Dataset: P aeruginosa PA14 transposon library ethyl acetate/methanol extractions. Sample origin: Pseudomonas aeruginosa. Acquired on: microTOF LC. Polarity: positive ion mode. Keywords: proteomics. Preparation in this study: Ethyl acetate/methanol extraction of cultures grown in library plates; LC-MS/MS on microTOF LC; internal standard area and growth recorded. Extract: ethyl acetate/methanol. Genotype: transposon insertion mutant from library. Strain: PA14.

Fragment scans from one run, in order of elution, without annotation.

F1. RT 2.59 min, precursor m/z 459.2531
strong (>30%): 169.132 263.139 360.192
medium (5-30%): 70.064 98.060 126.055 166.083 197.127 251.131 264.135 318.214 361.194 364.218
weak (<5%): 100.072 111.091 141.141 154.083 170.138 183.113 195.110 211.162 213.116 215.145 217.130 226.124 230.152 233.130 247.135 249.173 256.123 262.965 277.112 344.208 348.179 405.248 421.197

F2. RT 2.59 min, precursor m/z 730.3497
strong (>30%): 244.166 730.359
medium (5-30%): 147.112 217.133 226.154 245.163 340.132 488.284 489.285
weak (<5%): 70.062 129.102 167.082 218.135 243.080 257.094 312.134 341.134 391.232 459.205 487.193

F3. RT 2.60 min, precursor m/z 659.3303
strong (>30%): 169.096 227.101 344.183
medium (5-30%): 141.100 199.111 217.135 228.105 229.123 230.127 245.123 247.129 267.155 298.158 316.171 345.186 491.252 492.250 588.302 659.339
weak (<5%): 86.097 120.080 200.113 224.167 299.151 305.119 317.168 326.167 340.976 355.330 374.165 392.192 403.287 413.211 429.704 543.257 657.322

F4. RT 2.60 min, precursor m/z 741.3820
strong (>30%): 230.112 365.222 484.297 512.277 594.327
medium (5-30%): 120.080 155.079 183.149 211.137 212.104 217.127 231.116 232.119 240.173 244.134 245.132 246.124 251.149 252.126 283.966 284.137 302.139 313.200 337.228 338.225 358.210 366.222 371.216 376.223 399.198 439.315 440.254 486.324 497.265 498.262 513.285

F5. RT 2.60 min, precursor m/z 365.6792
strong (>30%): 167.083 244.167
medium (5-30%): 70.064 84.046 104.045 120.092 122.065 124.080 130.085 140.079 141.099 142.055 144.075 147.112 148.120 153.024 169.059 176.084 177.075 181.101 195.068 197.139 200.068 209.134 215.086 217.125 218.138 219.090 224.090 226.155 228.164 229.118 235.071 245.151 277.210 289.178

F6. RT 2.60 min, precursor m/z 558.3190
strong (>30%): 263.140 360.192
medium (5-30%): 200.149 229.151 244.128 264.144 361.193 433.226 439.109
weak (<5%): 70.064 135.092 155.089 171.150 183.146 201.784 213.131 217.141 230.162 247.118 265.148 295.126 298.178 326.209 327.213 329.215 344.170 345.175 346.151 347.183 358.208 363.195 376.656 396.214 412.685 459.196 474.704

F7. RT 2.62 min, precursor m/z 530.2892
strong (>30%): 155.081 229.155
medium (5-30%): 120.079 127.086 217.134 230.158 245.127 252.133 286.179 383.228 384.232 393.216
weak (<5%): 70.061 183.149 216.147 218.135 270.142 284.142 302.149 337.226 365.214 399.207 433.810 512.282

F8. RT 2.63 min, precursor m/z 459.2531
strong (>30%): 169.134 263.141 360.192
medium (5-30%): 70.063 98.060 141.100 197.132 212.146 213.082 217.136 227.116 242.110 264.136 265.117 270.119 280.208 305.142 318.212 348.170 361.196 364.217 366.678 407.214
weak (<5%): 87.052 126.055 155.089 166.088 185.086 195.104 218.129 229.160 284.020 313.099 321.146 331.141 367.154

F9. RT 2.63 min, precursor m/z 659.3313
strong (>30%): 227.103 344.182
medium (5-30%): 141.101 169.098 199.108 217.131 228.108 229.122 245.126 316.163 345.186 491.251
weak (<5%): 120.079 200.116 218.136 246.124 247.131 298.159 317.173 326.178 374.171 413.216 473.234 492.261 542.263

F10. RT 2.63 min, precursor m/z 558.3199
strong (>30%): 263.140 360.194
medium (5-30%): 126.055 195.112 199.145 264.140 361.194
weak (<5%): 70.063 98.060 167.120 171.151 197.127 296.192 327.205 362.195

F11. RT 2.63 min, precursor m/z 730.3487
strong (>30%): 244.165 730.356
medium (5-30%): 129.103 147.108 154.091 167.086 172.106 201.124 217.135 226.159 229.155 230.143 233.130 245.163 260.076 263.148 286.183 301.135 314.155 328.211 340.131 341.133 343.164 385.178 460.221 487.210 488.286 495.651 532.631 536.728 566.714 569.221 573.227
weak (<5%): 182.081 353.195 382.206

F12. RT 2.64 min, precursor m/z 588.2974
strong (>30%): 227.102 245.126 344.181
medium (5-30%): 116.063 126.048 150.058 183.141 199.102 200.113 208.071 209.084 214.081 217.133 228.106 229.140 230.113 247.121 248.128 264.142 269.117 326.175 327.160 342.119 345.178 360.177 378.162 379.159 404.120 426.223 430.206 440.259 441.240 446.393 479.201 491.240 516.195

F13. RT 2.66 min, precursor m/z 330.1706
strong (>30%): 120.081 141.102 169.096 217.132 245.124 270.154 298.154
medium (5-30%): 70.063 71.068 72.077 86.098 112.088 115.083 118.086 123.115 132.082 135.026 137.067 142.108 151.085 170.091 183.115 198.126 199.123 218.140 221.104 225.117 227.110 229.117 234.134 242.160 247.135 250.110 263.138 271.155 288.171

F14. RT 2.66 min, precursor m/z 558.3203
strong (>30%): 263.140 360.193
medium (5-30%): 171.151 264.145 361.193
weak (<5%): 70.062 195.113 199.142 362.197

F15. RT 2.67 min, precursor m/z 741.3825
strong (>30%): 155.080 183.151 230.115 252.132 337.226 365.223 484.286 512.290 513.290
medium (5-30%): 120.077 211.139 212.108 212.201 213.090 217.136 240.168 241.175 245.123 259.758 268.163 284.142 285.190 302.150 315.143 326.169 338.229 399.204 439.270 440.252 449.387 468.324 472.247 485.295 495.277 551.747 594.334

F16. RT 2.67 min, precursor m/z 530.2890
strong (>30%): 155.082 229.154
medium (5-30%): 127.086 183.150 217.135 230.165 245.126 252.132 284.141 286.177 302.149 383.231
weak (<5%): 70.061 98.061 116.067 120.083 128.088 173.092 184.151 218.134 257.124 270.143 274.157 296.157 318.138 337.217 371.205 376.222 384.220 385.228 399.197 402.200 403.146 444.227

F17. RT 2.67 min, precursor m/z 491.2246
strong (>30%): 120.084 201.106 217.130 229.138 245.128 263.137 376.171
medium (5-30%): 70.058 104.052 116.076 137.078 169.139 174.035 181.093 193.132 197.122 200.185 206.072 218.138 223.071 235.120 246.124 247.129 264.150 265.142 274.107 275.142 301.180 326.169 328.170 330.164 360.192 376.706 377.152 378.167 398.667

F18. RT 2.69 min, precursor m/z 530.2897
strong (>30%): 155.081 229.155
medium (5-30%): 70.062 120.081 127.087 217.134 230.160 245.130 252.129 284.135 286.180 302.147 383.228
weak (<5%): 137.070 183.149 231.163 274.154 287.180 337.220 376.230 399.207 530.291

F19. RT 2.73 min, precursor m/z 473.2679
strong (>30%): 229.153
medium (5-30%): 70.060 120.080 217.135 218.142 230.159 245.128
weak (<5%): 85.042 121.081 139.085 154.090 169.142 183.149 195.077 197.130 215.135 216.128 222.023 231.149 246.130 254.097 263.102 290.105 293.145 309.141 325.168 330.106 342.201 357.111 372.105 373.237 376.205 402.673 414.241 415.163 427.263

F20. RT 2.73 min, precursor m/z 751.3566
strong (>30%): 261.124 263.141 326.181 489.233 490.242
medium (5-30%): 136.078 166.089 169.132 170.135 181.093 197.129 203.099 213.084 217.095 229.114 233.128 234.134 244.094 245.129 262.125 264.146 266.062 298.185 302.065 314.182 360.190 362.208 369.699 374.167 391.193 392.180 423.215 461.230 491.244 588.287 751.359

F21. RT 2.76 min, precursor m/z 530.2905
strong (>30%): 229.155
medium (5-30%): 120.081 127.086 155.080 217.134 230.157 383.230
weak (<5%): 70.063 183.150 245.125 274.150 284.143 286.179 302.151

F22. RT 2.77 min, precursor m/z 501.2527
strong (>30%): 155.083 217.131 230.113 261.122 337.225
medium (5-30%): 70.064 120.080 136.076 139.085 169.134 183.154 184.073 184.151 213.089 233.126 234.132 245.127 252.138 268.170 270.149 285.203 290.152 301.195 302.156 318.140 329.193 338.225 347.207 365.212 387.202 390.180 399.206 400.200 408.186 415.199 463.228

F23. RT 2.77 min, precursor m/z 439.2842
strong (>30%): 183.155 229.154 326.205
medium (5-30%): 70.062 98.057 116.070 126.050 166.089 167.151 178.078 184.153 195.113 211.143 212.099 215.132 226.155 228.174 230.156 237.089 248.148 270.132 288.138 310.117 321.215 326.376 327.208 340.071 433.152
weak (<5%): 91.052 198.170 213.081 255.145 287.119 354.670 393.213 394.187

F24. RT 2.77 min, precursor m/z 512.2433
strong (>30%): 136.072 217.131 502.261
medium (5-30%): 70.062 91.056 119.049 122.100 147.047 155.073 166.015 198.044 212.099 218.129 230.115 233.125 255.135 261.123 263.138 285.135 292.134 302.160 316.163 329.663 337.222 338.685 357.181 359.203 359.670 360.219 374.692 381.683 386.179 391.685 406.211 409.184 506.279

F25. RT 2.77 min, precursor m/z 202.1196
strong (>30%): 159.069
medium (5-30%): 120.042 130.073 131.078 146.049 158.060 160.070 161.074 162.056 168.993 175.063 176.076 183.071 184.073 200.104
weak (<5%): 140.963

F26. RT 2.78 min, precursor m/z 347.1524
strong (>30%): 91.052 136.072 214.091 272.136 301.144 310.148
medium (5-30%): 116.070 119.047 160.050 175.071 188.089 197.095 201.079 205.091 210.080 216.097 219.077 224.106 237.093 249.098 257.117 258.106 265.709 269.065 271.121 278.128 279.138 287.111 288.149 292.134 323.135 324.142

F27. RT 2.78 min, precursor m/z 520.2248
strong (>30%): 391.679 392.181 394.199 475.725 476.226 476.738
medium (5-30%): 136.081 166.007 192.098 217.132 218.099 223.099 228.093 230.120 247.114 254.118 271.129 272.135 276.126 295.133 301.147 310.151 324.146 338.162 349.143 359.663 372.671 394.699 395.207 415.709 430.180 438.696 454.714 458.200 463.210 512.214

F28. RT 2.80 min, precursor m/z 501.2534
strong (>30%): 155.081 183.149 229.100 230.116 337.224
medium (5-30%): 70.064 115.088 120.083 136.074 184.077 213.089 217.134 231.116 233.127 240.172 245.130 252.137 261.124 269.163 274.160 283.148 290.157 329.188 338.230 365.214 366.224 390.196 399.201 409.190
weak (<5%): 156.086 184.155 188.078 246.136 253.137 387.210 408.192

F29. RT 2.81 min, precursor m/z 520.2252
strong (>30%): 391.676 475.725
medium (5-30%): 91.052 171.088 193.103 194.117 223.090 244.171 247.105 268.104 271.128 272.132 273.137 304.085 309.130 310.147 315.132 320.872 323.664 326.192 368.095 372.697 390.173 392.657 394.190 414.682 418.181 422.200 430.691 458.691 462.694 466.684 468.697 469.166 476.237 511.711

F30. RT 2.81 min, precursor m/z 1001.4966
strong (>30%): 183.148 230.115 252.135 337.223 365.214 594.322 1001.511
medium (5-30%): 70.067 120.080 136.073 155.082 217.135 229.158 231.121 233.126 234.130 245.129 253.138 261.120 301.196 338.226 366.226 399.201 408.190 440.244 476.246 484.290 505.250 512.297 528.276 530.290 577.295 595.333 741.400 744.425 772.409
